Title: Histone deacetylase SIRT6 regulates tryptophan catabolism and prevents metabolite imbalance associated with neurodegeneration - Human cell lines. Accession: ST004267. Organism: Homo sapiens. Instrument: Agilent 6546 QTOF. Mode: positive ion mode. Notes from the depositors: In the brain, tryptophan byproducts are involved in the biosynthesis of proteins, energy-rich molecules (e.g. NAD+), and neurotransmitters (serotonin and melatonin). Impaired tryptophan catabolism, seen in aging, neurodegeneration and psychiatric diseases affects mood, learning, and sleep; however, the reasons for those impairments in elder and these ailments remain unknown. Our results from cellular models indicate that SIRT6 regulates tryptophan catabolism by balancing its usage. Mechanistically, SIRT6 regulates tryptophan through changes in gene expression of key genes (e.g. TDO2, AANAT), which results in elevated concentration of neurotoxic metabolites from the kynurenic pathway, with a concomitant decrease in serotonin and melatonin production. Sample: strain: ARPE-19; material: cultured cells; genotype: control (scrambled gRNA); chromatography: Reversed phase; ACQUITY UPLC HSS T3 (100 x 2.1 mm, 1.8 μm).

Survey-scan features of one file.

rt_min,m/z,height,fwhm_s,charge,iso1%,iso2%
14.36,388.211,4.2e4,10,1,27,-
14.38,357.260,6.9e4,6,-,-,-
14.38,444.307,3.4e4,6,-,-,-
14.38,672.409,2.9e4,6,1,49,-
14.38,421.231,2.9e4,5,-,-,-
14.38,677.364,2.4e4,6,1,46,-
14.38,399.249,2.3e4,6,-,-,-
14.40,269.208,1.3e5,6,1,18,-
14.40,292.284,3.8e4,6,-,-,-
14.40,247.226,2.3e4,6,-,-,-
14.40,803.466,1.9e4,182,-,-,-
14.40,493.313,1.7e4,5,-,-,-
14.42,277.179,5.8e4,5,-,-,-
14.42,628.383,2.3e4,6,-,-,-
14.42,449.287,2.1e4,5,-,-,-
14.42,633.338,2.0e4,6,-,-,-
14.45,384.310,4.8e4,8,1,27,-
14.45,361.234,4.5e4,8,1,26,-
14.45,405.260,2.6e4,5,-,-,-
14.47,317.208,3.2e4,8,1,20,-
14.49,176.139,2.5e4,65,-,-,-
14.51,358.201,2.8e4,5,-,-,-
14.51,177.134,2.3e4,86,-,-,-
14.57,213.148,1.5e5,5,-,-,-
14.57,297.146,8.8e4,5,-,-,-
14.61,785.515,3.0e4,157,-,-,-
14.63,411.093,8.2e4,5,-,-,-
14.63,389.111,3.1e4,4,-,-,-
14.65,383.203,9.3e4,5,-,-,-
14.65,406.279,6.1e4,5,-,-,-
14.67,283.224,2.9e4,16,-,-,-
14.72,812.539,8.4e4,91,1,52,16
14.72,725.507,6.1e4,100,-,-,-
14.72,784.510,5.7e4,163,-,-,-
14.72,59.060,5.5e4,197,-,-,-
14.72,829.481,5.4e4,148,1,49,28
14.72,760.582,4.8e4,5,1,50,-
14.72,103.955,4.6e4,189,-,-,-
14.72,720.551,4.6e4,73,1,43,13
14.72,314.305,4.5e4,6,1,24,-
14.72,185.114,4.4e4,157,-,-,-
14.72,718.536,4.4e4,91,-,-,-
14.72,291.229,3.9e4,6,1,20,-
14.72,909.544,3.5e4,130,1,54,21
14.72,760.510,3.4e4,162,1,48,-
14.72,813.682,3.0e4,6,1,50,-
14.72,327.250,2.9e4,26,1,27,-
14.72,834.521,2.9e4,88,1,52,-
14.72,330.072,2.9e4,84,-,-,-
14.72,816.646,2.8e4,5,1,58,-
14.72,806.492,2.7e4,85,-,-,-
14.72,792.564,2.6e4,173,-,-,-
14.72,782.493,2.5e4,137,1,52,-
14.72,748.581,2.4e4,6,-,-,-
14.72,786.524,2.4e4,149,1,42,-
14.72,801.682,2.3e4,6,1,48,-
14.72,744.552,2.3e4,91,1,48,-
14.72,105.954,2.2e4,182,-,-,-
14.72,786.598,2.0e4,5,-,-,-
14.72,790.627,2.0e4,6,-,-,-
14.72,269.247,1.8e4,5,-,-,-
14.72,788.613,1.7e4,8,-,-,-
14.72,851.463,1.7e4,96,-,-,-
14.74,317.114,3.1e4,6,-,-,-
14.74,840.572,2.4e4,138,1,58,-
14.74,205.085,2.1e4,6,-,-,-
14.80,90.976,1.4e5,183,-,-,-
14.80,453.306,4.2e4,5,-,-,-
14.80,361.234,2.0e4,6,-,-,-
14.80,542.425,1.8e4,13,-,-,-
14.82,79.989,3.0e4,323,-,-,-
14.82,368.424,2.3e4,25,1,38,-
14.82,384.310,2.0e4,5,-,-,-
14.84,498.399,2.7e4,9,1,31,-
14.86,252.232,1.5e5,8,1,22,-
14.88,454.373,2.4e4,9,-,-,-
14.88,321.166,1.9e4,5,-,-,-
14.88,60.050,1.8e4,81,-,-,-
14.93,766.535,1.8e4,80,1,61,-
14.93,719.539,1.8e4,114,-,-,-
14.97,80.948,5.0e4,113,-,-,-
14.97,162.907,3.7e4,145,-,-,-
14.99,930.424,3.3e4,14,1,54,21
14.99,722.505,2.2e4,76,-,-,-
15.01,907.348,4.2e4,13,1,57,23
15.01,747.490,2.6e4,104,-,-,-
15.03,352.245,2.9e4,5,-,-,-
15.03,375.321,2.2e4,6,-,-,-
15.05,726.511,2.7e4,94,1,31,-
15.05,503.354,1.9e4,9,1,48,-
15.07,283.224,5.0e4,6,1,18,-
15.07,414.182,2.3e4,6,-,-,-
15.09,459.328,3.2e4,8,1,29,-
15.09,82.945,1.7e4,100,-,-,-
15.11,378.263,9.3e4,10,1,27,-
15.11,355.187,4.6e4,10,1,25,-
15.13,415.302,4.5e4,8,-,-,-
15.13,410.346,1.9e4,9,-,-,-
15.16,371.276,4.1e4,8,1,23,-
15.16,546.400,2.1e4,8,-,-,-
15.16,551.352,1.7e4,6,-,-,-
15.20,352.245,3.2e4,6,-,-,-
15.20,507.328,2.1e4,6,-,-,-
15.20,368.219,1.9e4,9,-,-,-
15.22,375.321,2.5e4,6,-,-,-
15.22,463.302,1.8e4,6,-,-,-
15.28,952.576,2.6e4,9,1,62,-
15.28,957.532,2.1e4,8,1,59,-
15.32,441.188,1.3e5,5,1,23,-
15.32,403.232,8.0e4,5,-,-,-
15.32,908.550,3.6e4,9,-,-,-
15.32,913.505,2.8e4,9,1,57,26
15.34,864.523,4.6e4,8,1,54,17
15.34,869.479,3.1e4,9,1,59,-
15.34,776.571,1.8e4,13,1,44,-
15.38,820.497,4.0e4,9,1,55,-
15.38,732.545,3.9e4,13,1,42,16
15.38,825.452,3.3e4,8,1,60,24
15.38,656.529,2.8e4,8,1,32,-
15.38,702.411,2.6e4,81,1,47,-
15.38,737.500,2.6e4,13,1,43,-
15.38,931.734,2.0e4,142,-,-,-
15.41,173.078,3.9e4,162,-,-,-
15.41,443.297,1.9e4,14,-,-,-
15.43,693.474,5.9e4,13,1,39,10
15.43,217.104,4.8e4,200,-,-,-
15.43,776.471,3.1e4,9,1,56,-
15.43,781.427,2.8e4,9,1,60,-
15.45,688.519,9.0e4,13,1,43,13
15.45,737.401,2.5e4,8,1,53,-
15.45,732.445,2.3e4,8,1,59,-
15.45,709.448,1.9e4,13,1,44,-
15.47,200.200,1.5e5,6,1,16,-
15.49,649.448,1.2e5,11,1,37,9
15.49,701.408,5.5e4,78,-,-,-
15.49,672.524,3.3e4,13,1,39,-
15.49,665.422,3.0e4,13,1,41,-
15.49,337.142,2.1e4,6,-,-,-
15.49,693.374,2.0e4,8,-,-,-
15.53,621.396,4.5e4,13,1,31,-
15.55,628.498,5.4e4,13,1,36,10
15.55,363.249,2.2e4,10,-,-,-
15.57,354.276,2.5e4,5,-,-,-
15.59,584.472,8.9e4,14,1,37,8
15.59,577.370,6.1e4,13,1,30,12
15.59,934.877,2.1e4,75,-,-,-
15.61,533.344,6.2e4,13,1,32,13
15.61,574.420,2.2e4,6,-,-,-
15.61,551.345,2.2e4,6,-,-,-
15.61,151.096,1.7e4,16,-,-,-
15.64,540.446,1.5e5,13,1,35,7
15.66,489.318,7.6e4,11,1,23,11
15.66,612.503,3.6e4,8,1,32,-
15.68,445.291,5.2e4,13,1,24,12
15.70,401.265,5.0e4,11,1,23,-
15.70,363.310,4.5e4,13,1,27,-
15.70,357.239,3.8e4,13,1,19,-
15.70,579.494,1.9e4,91,-,-,-
15.72,337.313,2.8e4,13,-,-,-
15.76,485.111,7.4e4,5,1,40,-
15.76,508.187,4.2e4,5,-,-,-
15.80,429.260,2.1e4,6,-,-,-
15.80,452.336,2.1e4,6,-,-,-
15.82,656.224,1.1e5,8,1,66,44
15.82,633.149,1.1e5,8,1,58,42
15.82,649.123,6.6e4,8,1,57,51
15.82,628.193,5.1e4,8,1,45,38
15.89,336.310,1.3e5,6,1,24,-
15.89,320.315,6.0e4,6,-,-,-
15.89,357.239,4.4e4,6,-,-,-
15.89,292.284,4.1e4,5,-,-,-
15.89,959.684,2.7e4,5,1,65,-
15.89,319.284,2.7e4,6,-,-,-
15.89,275.257,2.6e4,6,-,-,-
15.89,313.213,1.7e4,6,-,-,-
15.91,393.308,6.1e4,8,1,25,-
15.91,568.477,4.7e4,9,1,39,-
15.91,680.478,4.6e4,132,-,-,-
15.91,413.286,2.1e4,18,1,34,-
15.93,457.312,2.4e4,16,1,30,-
15.93,415.041,2.0e4,6,-,-,-
15.97,682.362,4.1e4,5,-,-,-
15.97,659.286,3.1e4,5,-,-,-
15.99,450.320,2.4e4,6,1,33,-
15.99,427.244,1.9e4,8,-,-,-
16.03,664.457,1.7e4,70,-,-,-
16.05,746.561,5.6e4,16,1,43,-
16.05,751.516,3.1e4,16,-,-,-
16.05,501.338,1.8e4,15,-,-,-
16.07,681.482,2.2e4,130,-,-,-
16.10,702.534,1.4e5,15,1,44,13
16.10,707.490,7.9e4,15,-,-,-
16.10,730.565,1.8e4,18,1,73,-
16.14,663.462,1.4e5,16,-,-,-
16.16,790.586,1.9e4,16,1,54,-
16.18,620.441,8.0e4,15,1,22,-
16.18,524.450,5.9e4,9,1,28,-
16.18,616.488,3.1e4,16,1,18,-
16.18,529.406,2.2e4,8,1,39,-
16.20,484.399,1.0e5,5,1,35,-
16.20,456.367,9.6e4,8,1,33,-
16.20,505.348,8.7e4,8,1,30,9
16.20,500.393,5.9e4,8,1,30,-
16.20,549.373,1.8e4,8,1,42,-
16.22,396.346,9.1e4,6,1,29,-
16.22,368.315,9.0e4,8,1,26,-
16.22,433.270,6.6e4,8,1,28,-
16.22,389.244,4.2e4,8,1,25,-
16.24,723.464,3.0e4,16,-,-,-
16.26,532.389,1.5e5,16,-,-,-
16.28,664.465,5.7e4,15,-,-,-
16.28,679.437,5.2e4,15,1,38,17
16.28,489.365,4.7e4,16,-,-,-
16.28,686.539,3.3e4,15,1,39,-
16.28,512.440,2.5e4,15,-,-,-
16.30,395.355,1.3e5,16,-,-,-
16.30,311.255,1.2e5,16,1,21,-
16.30,467.412,1.2e5,16,-,-,-
16.30,371.255,5.9e4,16,1,24,-
16.30,377.325,5.8e4,16,1,28,-
16.30,401.313,3.5e4,16,-,-,-
16.30,334.331,3.4e4,15,1,23,-
16.30,333.299,3.1e4,16,-,-,-
16.30,460.310,2.6e4,16,-,-,-
16.30,151.096,2.3e4,18,-,-,-
16.32,615.485,1.4e5,16,-,-,-
16.32,635.411,7.1e4,15,1,38,13
16.32,642.513,5.9e4,15,1,38,-
16.32,357.287,1.9e4,18,-,-,-
16.37,591.385,9.6e4,15,1,35,-
16.37,598.487,9.3e4,16,1,34,9
16.41,547.359,1.1e5,16,1,33,-
16.41,533.392,3.0e4,16,-,-,-
16.43,503.333,1.1e5,16,1,31,11
16.45,459.307,9.8e4,16,-,-,-
16.45,415.281,8.5e4,16,1,23,-
16.45,424.389,2.9e4,16,-,-,-
16.45,468.414,2.2e4,16,-,-,-
16.45,406.388,2.2e4,16,-,-,-
16.45,450.414,2.1e4,16,-,-,-
16.47,480.424,5.5e4,9,-,-,-
16.47,485.380,3.7e4,8,1,29,-
16.47,508.456,1.8e4,8,1,42,-
16.51,425.286,4.5e4,6,-,-,-
16.51,417.296,3.5e4,9,-,-,-
16.51,440.375,3.5e4,5,1,31,-
16.51,461.322,2.9e4,5,-,-,-
16.51,913.742,2.2e4,112,1,55,-
16.51,448.362,2.1e4,5,-,-,-
16.51,885.710,2.0e4,105,1,60,-
16.53,915.760,1.5e5,119,1,59,20
16.53,889.744,9.7e4,120,1,61,20
16.53,941.775,6.3e4,114,1,58,-
16.53,64.021,3.6e4,53,-,-,-
16.53,909.712,3.4e4,100,1,53,-
16.53,911.727,3.3e4,104,-,-,-
16.53,867.702,3.1e4,101,1,60,-
16.53,702.212,2.5e4,9,-,-,-
16.53,883.693,2.1e4,107,1,52,-
16.53,687.566,2.1e4,112,1,55,30
16.53,703.212,2.0e4,9,1,65,33
16.53,937.743,2.0e4,96,1,68,-
16.53,869.716,1.9e4,107,1,56,22
16.55,730.243,6.0e4,9,1,69,48
16.55,841.687,5.0e4,104,1,62,-
16.55,707.167,4.3e4,10,1,64,49
16.55,723.141,2.4e4,10,1,65,68
16.55,373.270,2.4e4,5,-,-,-
16.58,270.221,1.4e5,6,1,23,-
16.60,548.466,1.8e4,25,1,38,-
16.66,464.372,4.1e4,10,1,34,-
16.66,803.541,2.7e4,6,1,44,-
16.68,391.283,7.5e4,8,1,29,-
16.68,429.239,3.6e4,8,1,30,-
16.74,265.962,2.1e4,110,-,-,-
16.76,270.279,5.4e4,5,-,-,-
16.78,129.987,6.7e4,113,-,-,-
16.78,441.354,2.4e4,8,1,29,-
16.78,464.429,1.9e4,9,1,32,-
16.83,393.297,1.1e5,9,1,25,-
16.83,416.372,5.2e4,8,1,28,-
16.83,760.577,2.0e4,21,1,53,-
16.87,912.731,1.7e4,104,-,-,-
16.89,716.550,4.7e4,21,1,47,13
16.91,672.524,9.4e4,21,1,41,11
16.91,677.479,5.7e4,21,1,36,-
16.91,582.206,3.1e4,5,-,-,-
16.91,559.130,3.1e4,5,1,49,-
16.91,693.453,2.5e4,21,-,-,-
16.91,583.207,1.9e4,5,-,-,-
16.95,628.498,1.4e5,21,1,41,-
16.95,633.453,8.6e4,20,1,34,9
16.95,649.428,3.3e4,20,1,39,17
16.99,589.427,1.4e5,21,1,33,9
16.99,605.401,4.0e4,23,1,33,14
17.01,561.375,5.3e4,14,1,30,12
17.03,517.349,5.7e4,9,1,32,14
17.03,325.270,4.9e4,13,1,23,-
17.03,473.323,4.8e4,9,1,27,14
17.03,429.297,4.2e4,10,1,22,13
17.03,464.430,3.1e4,14,1,29,-
17.03,365.345,1.9e4,25,-,-,-
17.03,391.341,1.8e4,10,-,-,-
17.06,385.271,2.4e4,11,-,-,-
17.08,408.307,2.9e4,5,-,-,-
17.08,431.383,2.7e4,5,-,-,-
17.10,186.221,4.5e4,162,-,-,-
17.10,744.581,1.8e4,23,1,60,28
17.12,764.572,5.2e4,26,1,53,17
17.14,304.299,4.0e4,66,-,-,-
17.16,763.515,1.2e5,21,1,54,18
17.16,700.555,4.6e4,14,1,40,17
17.18,656.529,1.1e5,10,1,41,12
17.18,420.404,5.8e4,15,1,26,-
17.20,130.159,1.1e5,219,-,-,-
17.22,171.185,7.6e4,38,1,11,-
17.24,598.487,6.4e4,13,1,34,10
17.24,237.053,4.1e4,10,-,-,-
17.24,904.759,4.0e4,11,1,63,-
17.24,516.425,3.1e4,10,1,39,-
17.24,103.131,2.7e4,41,-,-,-
17.24,918.808,2.6e4,10,1,61,36
17.24,838.746,2.5e4,9,1,56,29
17.24,794.684,2.2e4,10,1,51,-
17.24,877.760,2.0e4,11,1,66,42
17.24,558.425,1.9e4,13,1,41,-
17.24,792.603,1.7e4,31,1,60,-
17.26,964.851,1.1e5,8,1,66,28
17.26,890.776,1.0e5,10,1,60,-
17.26,554.461,9.8e4,16,1,32,9
17.26,59.060,9.3e4,11,-,-,-
17.26,710.643,8.6e4,11,1,55,26
17.26,932.788,7.9e4,10,1,64,-
17.26,934.803,7.5e4,10,1,60,-
17.26,892.792,7.1e4,9,1,60,22
17.26,467.412,6.3e4,15,-,-,-
17.26,348.346,6.1e4,11,1,25,-
17.26,511.438,5.4e4,15,-,-,-
17.26,936.818,5.3e4,9,1,57,-
17.26,906.773,5.0e4,10,1,68,-
17.26,960.818,4.9e4,10,1,61,-
17.26,908.787,4.5e4,10,1,66,-
17.26,489.356,4.5e4,8,1,27,-
17.26,127.099,4.1e4,8,-,-,-
17.26,910.803,3.8e4,9,1,67,-
17.26,958.804,3.7e4,11,1,76,-
17.26,930.774,3.6e4,11,1,65,-
17.26,91.123,3.6e4,9,-,-,-
17.26,740.674,3.4e4,9,1,50,-
17.26,766.689,3.2e4,10,1,50,25
17.26,754.653,3.0e4,9,1,47,-
17.26,748.583,2.6e4,13,1,54,-
17.26,227.024,2.6e4,6,-,-,-
17.26,686.540,2.5e4,13,1,45,-
17.26,950.800,2.4e4,10,-,-,-
17.26,768.668,2.3e4,9,1,58,-
17.26,976.815,2.2e4,10,1,73,-
17.26,951.824,2.0e4,8,1,73,-
17.26,916.788,1.9e4,8,1,46,-
17.26,920.783,1.9e4,9,1,62,-
17.26,978.829,1.8e4,10,1,55,-
17.26,850.745,1.8e4,10,1,67,43
17.26,726.624,1.8e4,10,1,64,-
17.29,240.180,5.8e4,15,1,13,-
17.29,642.513,3.7e4,15,1,44,-
17.29,544.455,3.5e4,9,1,40,-
17.29,113.071,3.4e4,9,-,-,-
17.29,284.206,3.0e4,16,-,-,-
17.29,143.154,2.4e4,25,-,-,-
17.29,196.154,2.2e4,14,-,-,-
17.29,780.669,2.0e4,10,1,71,-
17.29,492.403,2.0e4,9,-,-,-
17.31,431.383,9.8e4,6,1,29,-
17.31,306.169,5.3e4,18,1,22,-
17.31,130.097,4.4e4,15,-,-,-
17.31,176.139,3.5e4,9,-,-,-
17.31,444.378,3.1e4,6,-,-,-
17.33,115.123,5.2e4,8,-,-,-
17.33,408.307,2.1e4,5,-,-,-
17.33,777.566,2.0e4,8,1,54,-
17.33,60.055,1.7e4,9,-,-,-
17.35,104.107,6.9e4,36,-,-,-
17.37,137.071,2.8e4,15,-,-,-
17.41,122.096,1.5e5,46,1,10,-
17.41,473.343,6.4e4,14,-,-,-
17.41,517.369,4.6e4,14,-,-,-
17.41,173.201,3.7e4,9,-,-,-
17.41,232.896,3.4e4,15,-,-,-
17.41,206.893,2.6e4,10,-,-,-
17.41,261.130,2.5e4,15,-,-,-
17.41,342.868,2.4e4,8,-,-,-
17.41,96.922,2.4e4,13,-,-,-
17.41,274.881,1.7e4,9,-,-,-
17.43,80.948,1.3e5,10,-,-,-
17.43,216.922,1.2e5,13,-,-,-
17.43,487.359,1.2e5,14,1,29,-
17.43,399.307,1.1e5,14,1,26,-
17.43,355.281,7.3e4,14,-,-,-
17.43,148.935,5.9e4,9,-,-,-
17.43,217.104,5.8e4,31,1,13,-
